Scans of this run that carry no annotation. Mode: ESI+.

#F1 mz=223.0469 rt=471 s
96.908 = 11.2
131.933 = 13.9
156.955 = 11.6
169.014 = 18.0
190.981 = 98.6
191.983 = 25.1
192.979 = 18.7
207.014 = 100.0
208.014 = 23.7
208.996 = 96.7
210.993 = 18.7

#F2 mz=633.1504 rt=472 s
105.043 = 0.5
184.870 = 1.3
223.050 = 1.0
285.001 = 1.0
285.994 = 0.6
299.053 = 0.7
301.050 = 0.7
346.780 = 0.8
355.064 = 1.5
356.064 = 0.9
357.060 = 1.4
359.022 = 0.6
373.090 = 0.7
630.487 = 0.8
630.511 = 0.9
631.499 = 1.1
633.150 = 100.0

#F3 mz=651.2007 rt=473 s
284.802 = 17.1
346.781 = 16.6
480.248 = 13.9
496.188 = 15.0
497.193 = 15.0
532.168 = 12.8
533.174 = 35.3
535.270 = 23.8
577.166 = 55.1
578.159 = 26.8
579.161 = 18.0
579.257 = 100.0
580.263 = 27.6
592.185 = 21.1
593.193 = 15.1
594.287 = 40.2
649.488 = 13.5
651.202 = 83.8

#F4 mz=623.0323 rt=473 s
125.967 = 4.4
269.922 = 4.5
289.931 = 5.9
331.944 = 10.2
351.951 = 8.0
393.964 = 20.2
395.961 = 4.6
413.971 = 12.3
415.967 = 11.4
455.983 = 16.5
457.979 = 5.8
475.989 = 18.2
477.985 = 32.9
478.981 = 4.0
540.004 = 84.6
541.006 = 9.5
558.015 = 28.5
623.032 = 100.0

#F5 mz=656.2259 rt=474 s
184.868 = 4.4
465.226 = 11.9
466.224 = 4.5
480.249 = 12.4
503.239 = 10.1
504.240 = 5.6
535.271 = 16.3
536.279 = 6.5
566.280 = 3.8
579.260 = 100.0
580.264 = 42.7
581.270 = 13.5
594.280 = 23.7
595.285 = 7.0
621.273 = 6.8
622.271 = 3.9
653.298 = 97.5
654.301 = 46.4

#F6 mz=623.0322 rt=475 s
269.923 = 3.7
289.931 = 4.5
290.915 = 3.5
331.944 = 10.7
351.951 = 6.2
353.947 = 3.7
393.964 = 19.5
413.970 = 11.7
415.966 = 8.9
455.983 = 16.3
457.978 = 5.6
475.989 = 20.3
477.985 = 31.4
478.985 = 3.6
540.004 = 83.3
541.005 = 9.3
558.015 = 25.3
623.031 = 100.0

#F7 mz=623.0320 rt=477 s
269.924 = 4.2
289.931 = 5.2
331.944 = 7.7
351.950 = 9.4
353.945 = 5.6
393.962 = 18.2
395.960 = 3.6
413.970 = 12.3
415.965 = 10.9
455.982 = 17.0
457.978 = 5.7
475.991 = 20.8
477.985 = 30.2
478.983 = 4.0
540.003 = 83.2
541.007 = 7.4
558.015 = 24.6
623.031 = 100.0

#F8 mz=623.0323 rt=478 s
269.925 = 5.4
289.930 = 5.3
331.943 = 10.7
349.954 = 4.2
351.950 = 6.8
373.957 = 4.4
393.964 = 25.2
395.959 = 6.5
413.970 = 14.6
415.965 = 12.1
455.982 = 20.0
457.978 = 8.3
475.990 = 23.2
477.985 = 36.8
540.004 = 95.6
541.007 = 11.5
558.015 = 33.7
623.031 = 100.0

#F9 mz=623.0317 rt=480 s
289.932 = 3.7
290.915 = 4.8
331.945 = 8.1
351.951 = 6.8
393.962 = 18.8
413.971 = 10.7
415.966 = 13.3
455.982 = 15.1
457.979 = 5.5
475.988 = 18.9
477.984 = 30.0
478.983 = 3.9
540.003 = 82.5
541.006 = 8.2
558.014 = 26.0
623.031 = 100.0

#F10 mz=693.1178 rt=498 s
175.987 = 5.7
184.868 = 16.3
190.883 = 17.5
218.904 = 5.5
226.935 = 8.3
284.800 = 14.7
302.820 = 7.8
352.791 = 7.3
447.721 = 7.0
579.223 = 6.7
603.254 = 9.2
663.289 = 20.6
691.474 = 13.4
693.120 = 100.0

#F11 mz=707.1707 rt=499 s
223.046 = 0.9
285.000 = 0.6
286.999 = 0.6
299.051 = 0.7
301.049 = 0.8
355.059 = 1.2
356.063 = 1.4
357.058 = 2.1
358.057 = 1.0
361.019 = 0.9
372.094 = 0.6
431.083 = 0.7
707.171 = 100.0

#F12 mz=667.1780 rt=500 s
73.015 = 9.5
147.043 = 9.9
149.023 = 19.4
167.034 = 17.9
221.067 = 12.7
225.027 = 24.2
239.079 = 28.9
284.998 = 20.3
299.050 = 20.8
341.008 = 43.4
342.010 = 9.9
355.062 = 27.8
356.062 = 13.0
359.020 = 100.0
360.020 = 31.4
361.018 = 22.0
429.082 = 29.1
430.082 = 11.4

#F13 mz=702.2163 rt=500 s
167.035 = 8.9
223.047 = 37.9
224.048 = 9.7
225.027 = 11.9
281.038 = 13.5
284.997 = 28.9
297.070 = 10.8
299.050 = 42.8
300.050 = 11.6
341.008 = 13.4
355.061 = 100.0
356.062 = 32.0
357.059 = 18.9
359.019 = 37.9
360.020 = 12.2
371.092 = 27.1
429.081 = 27.2
430.083 = 12.3

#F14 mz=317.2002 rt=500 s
119.060 = 5.1
131.063 = 7.9
133.075 = 5.1
145.075 = 6.7
169.079 = 6.3
175.091 = 4.9
207.014 = 23.4
208.013 = 7.1
223.047 = 24.3
224.047 = 6.9
225.027 = 100.0
226.028 = 19.2
227.023 = 17.7
266.980 = 4.8
283.018 = 11.6
299.051 = 16.2
300.050 = 7.3
301.048 = 6.4

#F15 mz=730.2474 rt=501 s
223.047 = 34.3
285.025 = 46.9
299.052 = 30.0
341.007 = 15.7
355.061 = 77.4
356.061 = 39.6
357.061 = 26.1
359.021 = 39.0
360.020 = 21.2
371.093 = 35.8
429.083 = 52.2
430.083 = 17.9
467.096 = 100.0
468.099 = 31.3
469.095 = 16.1
541.117 = 67.7
542.121 = 19.8
543.122 = 27.2

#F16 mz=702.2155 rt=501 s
223.047 = 39.9
224.048 = 9.1
225.027 = 16.6
281.038 = 13.6
284.997 = 26.8
297.070 = 9.7
299.050 = 43.0
300.051 = 10.4
341.009 = 16.0
355.061 = 100.0
356.062 = 36.0
357.059 = 18.5
359.020 = 40.4
360.020 = 14.0
371.093 = 26.6
372.094 = 9.8
429.082 = 22.9
430.083 = 10.4

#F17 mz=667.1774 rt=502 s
73.015 = 10.6
147.043 = 8.8
149.022 = 20.3
167.034 = 19.7
221.068 = 12.8
225.027 = 28.0
239.079 = 25.8
284.998 = 20.0
299.050 = 18.1
341.008 = 42.3
342.008 = 12.3
355.061 = 33.6
356.062 = 9.4
359.020 = 100.0
360.021 = 32.6
361.018 = 18.0
429.082 = 27.0
430.083 = 10.8

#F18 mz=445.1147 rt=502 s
73.015 = 25.0
147.043 = 27.9
149.022 = 68.4
150.024 = 8.0
167.034 = 51.0
207.015 = 14.8
223.046 = 10.3
225.026 = 57.2
226.027 = 12.5
299.050 = 12.3
324.975 = 22.9
341.008 = 46.8
342.009 = 20.4
342.989 = 26.9
343.987 = 8.7
359.019 = 100.0
360.020 = 34.9
361.018 = 20.8

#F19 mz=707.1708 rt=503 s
223.047 = 2.0
224.047 = 1.0
225.039 = 1.0
284.998 = 1.3
286.995 = 1.0
299.050 = 2.1
300.050 = 1.2
301.048 = 1.6
355.061 = 3.0
356.062 = 2.2
357.060 = 4.2
358.058 = 0.9
359.019 = 1.4
360.020 = 1.0
361.017 = 1.9
373.091 = 0.9
431.080 = 1.0
707.171 = 100.0

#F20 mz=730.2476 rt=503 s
223.047 = 28.4
225.028 = 27.0
285.024 = 62.0
299.051 = 39.7
355.058 = 65.7
356.060 = 37.7
359.020 = 66.9
360.019 = 24.1
371.092 = 22.7
429.080 = 26.3
430.085 = 31.6
431.078 = 22.6
467.096 = 100.0
468.096 = 29.1
469.098 = 29.1
541.118 = 76.1
542.123 = 36.9
543.127 = 22.8

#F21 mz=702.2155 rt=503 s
223.046 = 41.0
225.027 = 20.0
266.985 = 10.8
281.038 = 13.9
284.997 = 31.0
285.999 = 10.4
299.050 = 44.5
300.051 = 11.5
341.008 = 14.9
355.061 = 100.0
356.061 = 40.8
357.059 = 17.1
359.020 = 40.5
360.020 = 15.7
361.017 = 9.7
371.092 = 21.9
372.094 = 8.5
429.082 = 20.6

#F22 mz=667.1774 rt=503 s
73.016 = 9.2
147.043 = 7.2
149.022 = 20.1
167.034 = 16.3
221.066 = 12.1
225.027 = 25.5
239.080 = 30.2
284.998 = 15.7
299.050 = 22.2
341.007 = 37.5
342.010 = 11.1
355.060 = 26.8
356.060 = 8.0
359.019 = 100.0
360.020 = 27.9
361.020 = 15.4
429.082 = 21.4
430.084 = 9.9

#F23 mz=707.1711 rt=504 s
184.868 = 0.7
200.934 = 0.8
223.048 = 0.9
225.026 = 0.6
284.804 = 0.7
284.999 = 0.6
297.069 = 0.6
299.048 = 0.8
300.049 = 0.7
343.006 = 0.6
355.062 = 1.5
356.064 = 1.4
357.058 = 2.9
358.060 = 0.8
359.017 = 0.8
361.019 = 1.0
362.018 = 0.7
707.170 = 100.0

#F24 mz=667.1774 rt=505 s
147.043 = 12.2
149.023 = 15.8
167.035 = 24.3
184.870 = 12.1
221.067 = 12.4
225.024 = 19.0
239.078 = 18.1
284.799 = 11.0
284.997 = 24.3
341.008 = 35.5
342.009 = 16.7
355.059 = 40.9
356.059 = 20.3
359.018 = 100.0
360.020 = 33.2
361.020 = 16.7
429.084 = 23.5
622.030 = 34.3

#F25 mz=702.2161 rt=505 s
223.048 = 46.2
225.027 = 8.9
266.985 = 8.9
281.039 = 11.7
284.996 = 30.5
285.999 = 7.9
299.048 = 41.8
341.007 = 17.6
355.060 = 100.0
356.062 = 27.0
357.060 = 23.4
359.016 = 33.9
360.015 = 9.1
361.019 = 10.2
371.091 = 28.2
373.093 = 8.1
429.080 = 22.0
430.083 = 9.0

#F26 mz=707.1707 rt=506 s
167.032 = 0.9
184.870 = 1.5
200.934 = 1.0
223.048 = 1.2
281.043 = 0.7
284.802 = 1.1
284.999 = 0.7
286.993 = 1.0
299.051 = 1.2
300.048 = 1.0
301.046 = 1.6
355.059 = 1.8
356.062 = 1.5
357.060 = 2.5
359.017 = 1.0
360.021 = 1.1
361.014 = 1.7
707.171 = 100.0

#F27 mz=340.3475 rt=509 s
88.046 = 2.2
102.064 = 3.4
238.238 = 5.5
239.241 = 2.0
256.249 = 100.0
257.253 = 14.0
298.299 = 78.5
299.302 = 13.1
340.347 = 50.2

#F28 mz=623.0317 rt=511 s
289.931 = 6.6
331.944 = 9.9
351.952 = 7.8
373.956 = 3.7
393.963 = 20.4
413.969 = 10.9
415.966 = 11.8
455.983 = 14.6
457.978 = 5.7
475.988 = 17.2
477.985 = 33.1
540.004 = 85.4
541.006 = 9.6
558.015 = 27.7
623.031 = 100.0

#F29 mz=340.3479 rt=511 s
88.045 = 3.2
102.064 = 2.2
238.234 = 4.0
256.249 = 100.0
257.253 = 15.2
296.321 = 2.3
298.298 = 61.6
299.302 = 12.5
340.348 = 36.8

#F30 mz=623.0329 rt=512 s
269.923 = 5.2
287.934 = 4.4
289.931 = 6.8
291.926 = 4.5
331.944 = 11.0
351.950 = 7.0
393.963 = 21.4
413.971 = 12.5
415.966 = 10.2
455.984 = 17.8
457.981 = 4.8
475.991 = 19.9
477.986 = 35.0
540.004 = 87.6
541.006 = 9.5
558.014 = 30.7
559.014 = 4.1
623.031 = 100.0

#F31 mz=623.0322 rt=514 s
287.934 = 4.0
289.930 = 4.3
331.944 = 11.5
351.950 = 8.1
353.948 = 4.4
373.956 = 4.5
393.964 = 20.3
395.960 = 4.4
413.970 = 14.0
415.966 = 11.1
455.983 = 19.0
457.977 = 6.3
475.989 = 20.5
477.985 = 34.0
540.004 = 90.6
541.006 = 10.4
558.015 = 27.9
623.032 = 100.0

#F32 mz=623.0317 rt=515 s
269.924 = 4.1
287.937 = 4.7
289.930 = 5.4
331.944 = 7.9
351.951 = 7.5
353.945 = 4.1
393.963 = 18.6
413.970 = 14.2
415.966 = 12.3
455.983 = 18.8
457.975 = 4.6
475.989 = 23.1
477.985 = 32.0
540.004 = 87.3
541.005 = 7.7
558.013 = 30.1
559.016 = 4.0
623.031 = 100.0

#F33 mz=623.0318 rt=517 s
269.926 = 5.2
289.931 = 6.2
331.943 = 11.6
351.951 = 6.8
353.945 = 4.9
393.964 = 17.8
395.958 = 3.8
413.971 = 12.5
415.965 = 10.4
455.983 = 13.3
457.979 = 6.1
475.989 = 18.3
477.986 = 33.5
478.989 = 4.2
540.004 = 90.9
541.009 = 10.4
558.015 = 30.9
623.032 = 100.0

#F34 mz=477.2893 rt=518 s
80.918 = 5.8
140.045 = 3.4
147.093 = 6.8
184.867 = 6.6
235.077 = 3.8
242.835 = 3.6
253.027 = 100.0
254.031 = 14.9
271.036 = 10.1
309.093 = 45.0
310.097 = 7.8
339.177 = 3.4
363.168 = 2.8
365.157 = 32.6
366.161 = 13.1
383.172 = 4.6

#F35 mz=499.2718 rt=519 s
90.948 = 8.2
158.942 = 9.9
162.887 = 6.8
184.868 = 33.3
226.934 = 7.8
229.058 = 4.1
252.864 = 7.4
262.846 = 6.1
282.805 = 5.2
284.806 = 9.3
285.801 = 7.1
320.856 = 4.1
339.181 = 5.0
346.775 = 4.2
347.778 = 7.6
357.192 = 4.1
499.273 = 100.0

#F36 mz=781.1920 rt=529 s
223.046 = 1.6
284.998 = 1.6
299.052 = 2.0
300.051 = 1.4
301.047 = 1.7
355.060 = 3.0
356.060 = 3.1
357.059 = 2.7
359.019 = 1.2
360.016 = 1.2
361.018 = 1.3
371.093 = 1.1
372.093 = 0.9
373.091 = 2.3
429.083 = 1.1
430.083 = 0.9
431.079 = 1.3
781.191 = 100.0

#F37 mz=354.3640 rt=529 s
116.081 = 2.0
270.264 = 2.4
312.315 = 100.0
313.318 = 20.8
354.363 = 60.8

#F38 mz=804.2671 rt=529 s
136.977 = 8.3
285.024 = 26.7
297.073 = 11.0
299.051 = 16.6
355.063 = 20.1
359.046 = 75.6
360.047 = 29.9
361.044 = 9.8
371.092 = 14.1
433.071 = 7.7
467.098 = 80.4
468.096 = 37.6
469.093 = 17.2
541.121 = 100.0
542.119 = 48.8
543.115 = 34.4
544.117 = 12.2
615.136 = 11.1

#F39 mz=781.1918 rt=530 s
223.047 = 2.7
281.038 = 1.2
284.996 = 1.6
299.050 = 3.0
300.051 = 1.7
301.048 = 1.9
355.060 = 5.4
356.063 = 4.2
357.059 = 5.2
358.061 = 1.4
359.020 = 2.0
360.020 = 1.6
361.017 = 2.3
371.092 = 1.6
372.094 = 1.4
373.090 = 1.8
431.081 = 1.5
781.191 = 100.0

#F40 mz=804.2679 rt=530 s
285.025 = 17.7
299.050 = 7.4
355.061 = 23.0
356.060 = 6.0
359.047 = 57.0
360.050 = 14.6
361.044 = 9.7
371.091 = 7.9
429.079 = 5.2
467.098 = 64.5
468.098 = 29.2
469.095 = 16.1
470.096 = 6.2
541.118 = 100.0
542.119 = 41.2
543.117 = 29.0
544.120 = 10.9
615.134 = 9.6

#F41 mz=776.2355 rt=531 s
223.047 = 28.4
225.026 = 10.0
281.038 = 12.9
284.997 = 19.2
297.070 = 9.7
299.050 = 40.2
300.051 = 10.7
341.008 = 12.9
355.061 = 100.0
356.062 = 35.1
357.059 = 20.1
359.020 = 34.7
360.020 = 11.4
371.092 = 34.8
372.093 = 13.5
429.083 = 23.5
430.083 = 9.7
445.114 = 10.3

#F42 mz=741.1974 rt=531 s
147.043 = 15.4
149.022 = 28.0
167.035 = 27.6
221.068 = 14.1
225.026 = 20.9
239.079 = 27.7
281.038 = 38.5
299.050 = 100.0
300.051 = 28.0
301.048 = 15.7
341.008 = 19.7
344.968 = 16.1
355.061 = 22.8
359.019 = 53.4
360.020 = 16.4
415.030 = 30.1
416.031 = 11.4
429.083 = 11.9

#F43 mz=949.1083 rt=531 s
781.191 = 100.0
782.193 = 69.5
783.191 = 58.8
784.189 = 23.6
785.192 = 9.7
786.185 = 2.6

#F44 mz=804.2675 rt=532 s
223.047 = 8.0
284.996 = 7.3
285.025 = 17.6
299.050 = 13.4
355.061 = 21.2
356.062 = 9.6
359.047 = 57.2
360.047 = 16.9
361.047 = 10.4
371.091 = 8.3
429.083 = 8.2
467.097 = 81.7
468.098 = 34.2
469.095 = 20.1
541.118 = 100.0
542.118 = 47.3
543.116 = 33.9
544.115 = 10.0

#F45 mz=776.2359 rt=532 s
167.035 = 7.8
223.047 = 29.1
225.027 = 10.8
281.038 = 13.0
284.997 = 21.6
297.070 = 9.0
299.050 = 41.4
300.051 = 12.0
341.008 = 13.0
355.061 = 100.0
356.062 = 32.1
357.060 = 19.4
359.020 = 34.6
360.020 = 12.9
371.093 = 27.9
372.093 = 10.5
429.083 = 21.5
430.083 = 8.3

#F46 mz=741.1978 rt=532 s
147.043 = 12.5
149.022 = 32.0
167.034 = 26.7
221.068 = 13.5
225.027 = 22.4
239.079 = 23.4
281.039 = 36.0
284.997 = 10.3
299.050 = 100.0
300.051 = 27.4
301.048 = 13.1
341.008 = 18.5
344.968 = 18.0
355.061 = 18.4
359.019 = 50.0
360.021 = 16.9
361.019 = 10.0
415.030 = 24.6

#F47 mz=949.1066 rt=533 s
781.191 = 100.0
782.192 = 69.6
783.191 = 47.1
784.190 = 24.1
785.189 = 8.6

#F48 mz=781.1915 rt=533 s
149.022 = 1.1
223.048 = 1.4
225.030 = 1.1
281.038 = 1.4
285.000 = 1.3
299.049 = 1.7
300.051 = 1.6
301.048 = 1.7
355.060 = 3.3
356.061 = 2.6
357.058 = 4.0
358.059 = 1.4
359.023 = 1.6
360.016 = 1.9
361.017 = 1.8
373.091 = 1.5
431.083 = 1.3
781.191 = 100.0

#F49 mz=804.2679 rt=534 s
167.034 = 8.4
226.942 = 8.3
352.795 = 13.3
355.060 = 20.6
359.021 = 18.6
359.051 = 35.4
360.049 = 14.9
371.092 = 9.3
420.780 = 10.5
467.097 = 45.7
468.100 = 19.4
469.097 = 24.0
470.092 = 9.1
541.118 = 100.0
542.119 = 49.0
543.119 = 38.4
544.112 = 11.0
615.133 = 8.3

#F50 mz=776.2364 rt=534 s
223.048 = 29.3
281.038 = 16.4
284.998 = 23.2
285.998 = 8.0
297.073 = 7.1
299.049 = 46.9
300.049 = 15.1
341.008 = 10.5
355.060 = 100.0
356.061 = 30.6
357.059 = 22.9
359.019 = 35.7
360.020 = 10.8
371.094 = 35.8
372.095 = 11.9
373.089 = 12.9
429.084 = 16.9
446.116 = 6.7

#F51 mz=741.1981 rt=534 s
147.042 = 9.8
149.022 = 23.2
167.035 = 36.7
221.067 = 10.2
225.026 = 18.5
239.080 = 41.5
281.036 = 35.1
284.995 = 15.1
299.050 = 100.0
300.051 = 21.7
301.046 = 9.9
341.008 = 16.5
344.967 = 12.5
355.059 = 16.5
359.019 = 38.4
360.020 = 15.0
415.032 = 18.8
416.028 = 12.2

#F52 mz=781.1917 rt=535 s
184.871 = 1.0
223.046 = 1.6
226.934 = 1.2
284.801 = 1.4
284.998 = 1.2
299.052 = 1.8
300.048 = 1.3
301.045 = 1.1
355.060 = 4.7
356.063 = 2.9
357.061 = 4.2
358.057 = 1.0
359.018 = 1.7
360.018 = 0.9
361.020 = 1.4
373.089 = 2.4
430.082 = 0.9
781.190 = 100.0

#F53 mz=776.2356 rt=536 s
149.021 = 15.8
200.934 = 12.1
223.047 = 36.4
225.029 = 9.6
266.986 = 11.5
284.804 = 14.5
284.998 = 26.9
299.049 = 50.2
300.046 = 15.5
341.007 = 14.9
355.061 = 100.0
356.060 = 37.5
357.063 = 20.3
359.019 = 44.9
360.020 = 10.2
371.093 = 40.4
372.094 = 14.9
429.081 = 22.4

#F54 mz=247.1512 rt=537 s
80.920 = 5.4
83.028 = 5.0
124.061 = 100.0
125.066 = 8.6
148.066 = 17.0
149.064 = 6.5
165.090 = 15.4

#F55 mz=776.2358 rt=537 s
223.047 = 40.6
225.025 = 17.5
284.998 = 23.0
299.049 = 44.6
300.051 = 15.4
355.064 = 100.0
356.062 = 65.5
357.059 = 27.9
359.015 = 36.7
360.017 = 33.3
361.015 = 20.8
371.088 = 41.1
372.096 = 24.4
373.085 = 14.8
415.038 = 14.5
429.082 = 41.0
431.082 = 14.8
437.190 = 15.6

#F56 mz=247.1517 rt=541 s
83.030 = 9.0
107.034 = 14.4
124.062 = 100.0
148.065 = 14.0
149.071 = 8.7
165.091 = 5.2
189.091 = 6.0
204.105 = 7.1

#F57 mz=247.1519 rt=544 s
80.916 = 8.5
107.033 = 10.4
124.061 = 100.0
125.065 = 8.3
148.064 = 25.3
165.091 = 13.2
184.867 = 6.2
212.859 = 5.8

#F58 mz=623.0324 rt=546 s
269.924 = 5.5
289.931 = 6.3
291.926 = 4.8
331.945 = 11.7
333.940 = 4.6
351.953 = 7.3
373.958 = 6.3
393.963 = 21.1
413.970 = 18.9
415.967 = 14.4
455.982 = 23.2
457.982 = 6.6
475.989 = 18.8
477.986 = 36.9
540.004 = 92.9
541.005 = 9.9
558.014 = 32.9
623.032 = 100.0

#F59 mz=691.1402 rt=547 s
158.940 = 1.0
184.870 = 1.8
190.880 = 5.7
224.046 = 2.1
225.042 = 1.2
226.934 = 1.8
227.025 = 1.0
284.798 = 2.2
299.046 = 3.1
300.051 = 2.2
301.052 = 2.8
352.792 = 1.1
355.066 = 1.7
356.063 = 1.7
357.061 = 2.0
373.089 = 1.0
431.079 = 1.2
691.139 = 100.0

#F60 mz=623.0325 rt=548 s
287.933 = 4.0
289.929 = 7.9
329.948 = 4.1
331.943 = 8.0
333.939 = 4.5
351.950 = 6.0
353.943 = 3.7
393.965 = 16.0
413.969 = 14.5
415.964 = 14.7
455.983 = 16.4
457.980 = 5.0
475.990 = 17.1
477.985 = 31.6
540.004 = 76.0
541.009 = 10.5
558.014 = 27.1
623.031 = 100.0

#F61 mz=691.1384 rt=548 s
90.948 = 3.0
158.941 = 3.4
190.883 = 10.6
216.906 = 3.6
218.905 = 1.7
223.053 = 2.0
224.046 = 2.1
225.035 = 1.5
226.937 = 3.4
284.800 = 3.2
285.803 = 2.4
299.052 = 4.0
300.053 = 2.7
301.051 = 4.0
352.791 = 1.4
353.790 = 1.7
357.060 = 1.4
691.141 = 100.0

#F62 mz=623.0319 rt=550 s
269.924 = 4.2
287.933 = 5.8
289.930 = 5.2
331.944 = 11.6
351.952 = 8.9
373.953 = 5.2
393.963 = 21.4
413.973 = 14.2
415.966 = 14.3
455.982 = 18.6
457.980 = 5.6
475.989 = 19.0
477.986 = 35.1
540.004 = 93.8
541.006 = 11.4
558.016 = 28.5
559.016 = 5.6
623.031 = 100.0

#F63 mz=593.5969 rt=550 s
90.948 = 6.2
158.942 = 2.2
184.869 = 7.3
226.937 = 2.2
284.802 = 2.6
309.317 = 24.6
310.299 = 100.0
311.301 = 19.3
327.326 = 32.7
328.329 = 7.0
338.333 = 2.7
357.192 = 2.1
591.381 = 2.5
593.593 = 6.9

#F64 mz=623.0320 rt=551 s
290.915 = 4.6
329.951 = 5.0
331.944 = 12.4
351.949 = 6.9
373.957 = 4.5
393.962 = 17.0
395.959 = 4.4
413.971 = 10.4
415.964 = 12.0
455.982 = 15.1
457.977 = 6.6
475.990 = 14.7
477.985 = 32.5
478.987 = 4.5
540.004 = 81.7
541.006 = 12.4
558.015 = 25.6
623.032 = 100.0

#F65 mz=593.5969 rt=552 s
184.870 = 3.0
252.861 = 2.7
282.264 = 2.4
284.800 = 2.4
309.315 = 21.9
310.300 = 100.0
311.303 = 16.4
327.328 = 23.8
328.328 = 9.5
591.402 = 2.3
593.597 = 8.6

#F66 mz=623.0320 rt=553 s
289.931 = 5.4
290.916 = 5.1
329.950 = 4.3
331.943 = 11.0
351.950 = 5.4
353.946 = 5.2
393.963 = 21.8
413.969 = 14.6
415.965 = 11.4
455.980 = 16.4
457.986 = 5.0
475.988 = 18.6
477.986 = 36.3
478.984 = 4.8
540.004 = 84.9
541.005 = 8.5
558.015 = 28.3
623.032 = 100.0

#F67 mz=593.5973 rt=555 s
90.947 = 4.4
309.316 = 18.6
310.300 = 100.0
311.303 = 24.1
312.306 = 2.3
327.325 = 25.6
328.329 = 6.7
338.331 = 3.5
353.791 = 2.2
591.400 = 2.5
593.604 = 5.3

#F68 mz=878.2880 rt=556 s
355.057 = 12.1
359.050 = 39.2
360.045 = 11.5
361.049 = 5.6
429.082 = 7.9
433.071 = 32.9
434.068 = 7.5
435.068 = 8.6
467.097 = 40.2
468.096 = 15.3
469.101 = 8.7
541.119 = 100.0
542.119 = 52.1
543.118 = 38.6
544.115 = 8.9
545.116 = 7.8
615.139 = 15.4
616.139 = 8.4

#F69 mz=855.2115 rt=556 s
223.047 = 3.5
284.996 = 3.4
299.052 = 4.8
300.050 = 3.4
301.050 = 2.4
355.062 = 12.3
356.062 = 9.9
357.061 = 10.5
358.056 = 2.5
359.020 = 4.7
360.021 = 2.8
361.019 = 3.4
371.094 = 6.1
372.093 = 3.5
373.092 = 3.9
429.083 = 2.3
430.084 = 2.3
855.211 = 100.0

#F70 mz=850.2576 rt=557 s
223.046 = 20.1
281.038 = 9.9
284.997 = 14.2
297.069 = 9.3
299.049 = 31.5
300.051 = 7.8
341.008 = 10.0
355.061 = 100.0
356.062 = 35.8
357.060 = 18.5
359.019 = 29.4
360.021 = 9.5
371.093 = 37.7
372.093 = 15.0
373.088 = 9.3
429.082 = 24.0
430.084 = 11.6
445.114 = 12.1

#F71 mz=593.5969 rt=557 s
184.865 = 2.4
240.275 = 2.6
252.863 = 2.0
309.317 = 18.2
310.300 = 100.0
311.301 = 23.0
313.316 = 2.2
327.326 = 34.3
328.328 = 9.4
339.333 = 2.3
419.999 = 2.1
591.390 = 2.3
593.595 = 5.6

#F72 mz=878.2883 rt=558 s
355.062 = 14.1
356.062 = 5.7
359.048 = 33.6
360.048 = 7.4
361.046 = 7.2
371.093 = 6.2
433.070 = 37.0
434.071 = 10.5
435.068 = 6.4
467.098 = 40.1
468.100 = 17.2
469.097 = 8.5
541.118 = 100.0
542.121 = 44.8
543.117 = 36.1
544.118 = 12.0
615.137 = 14.5
616.139 = 4.9

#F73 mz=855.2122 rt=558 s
223.047 = 5.4
284.997 = 4.5
299.051 = 7.6
300.051 = 4.3
301.049 = 4.3
355.061 = 23.0
356.062 = 14.5
357.059 = 16.2
358.059 = 4.2
359.020 = 6.8
360.020 = 5.0
361.018 = 4.7
371.093 = 7.6
372.093 = 5.3
373.089 = 6.7
430.084 = 4.1
431.081 = 5.1
855.212 = 100.0

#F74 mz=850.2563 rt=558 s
223.047 = 20.1
281.038 = 11.4
284.997 = 14.4
297.071 = 9.5
299.050 = 29.6
300.051 = 7.8
341.008 = 9.6
355.061 = 100.0
356.062 = 34.1
357.059 = 19.1
359.020 = 28.3
360.020 = 8.8
371.093 = 38.4
372.093 = 13.8
373.087 = 8.4
429.083 = 24.0
430.083 = 10.6
445.114 = 12.4

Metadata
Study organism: Rivulariaceae
Mass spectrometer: maXis
Method: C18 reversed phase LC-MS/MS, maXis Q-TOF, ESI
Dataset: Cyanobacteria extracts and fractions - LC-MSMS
